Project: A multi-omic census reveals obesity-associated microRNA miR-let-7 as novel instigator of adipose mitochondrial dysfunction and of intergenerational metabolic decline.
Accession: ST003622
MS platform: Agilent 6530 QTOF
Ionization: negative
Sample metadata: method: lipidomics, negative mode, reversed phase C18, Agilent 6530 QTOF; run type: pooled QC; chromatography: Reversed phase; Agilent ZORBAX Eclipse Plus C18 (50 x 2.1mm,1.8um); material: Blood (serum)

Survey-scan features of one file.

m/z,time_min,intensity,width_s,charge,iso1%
248.960,0.30,2.4e4,30,-,-
1647.986,0.30,1.3e4,29,-,-
656.884,0.30,1.3e4,2,-,-
792.857,0.30,1.2e4,5,-,-
384.934,0.30,1.1e4,29,-,-
233.029,0.30,9.1e3,30,-,-
928.832,0.30,6.2e3,8,-,-
1064.808,0.30,5.0e3,4,-,-
1040.033,0.30,3.4e3,2,-,-
1034.990,0.45,2.9e5,29,-,-
226.978,0.45,1.0e4,27,1,7
956.972,0.45,8.7e3,28,-,-
955.970,0.55,4.2e4,28,-,-
957.968,0.55,1.4e4,28,-,-
1033.988,0.62,1.2e6,29,-,-
1340.986,0.62,3.4e3,30,-,-
1035.992,0.63,4.5e4,29,-,-
1036.993,0.67,5.7e3,29,-,-
1648.988,0.72,4.5e3,29,-,-
928.832,0.75,5.6e3,12,1,20
119.036,0.76,1.6e5,6,1,7
157.122,0.79,1.3e4,3,1,8
851.534,0.79,1.2e4,4,1,44
321.207,0.79,7.6e3,4,1,22
365.233,0.79,6.2e3,3,-,-
587.379,0.79,6.0e3,3,1,41
631.405,0.79,5.6e3,3,1,36
827.491,0.79,5.4e3,4,1,44
156.992,0.79,5.2e3,3,-,-
225.149,0.79,4.6e3,3,-,-
895.560,0.79,4.6e3,3,1,50
257.175,0.79,3.7e3,3,-,-
293.177,0.79,1.1e4,5,1,21
271.227,0.79,6.8e3,4,1,22
156.995,0.79,5.9e3,6,-,-
499.170,0.79,3.7e3,5,1,28
807.508,0.80,1.9e4,5,1,46
783.465,0.80,8.2e3,5,1,46
561.151,0.80,4.2e3,4,1,24
543.352,0.80,3.8e3,4,-,-
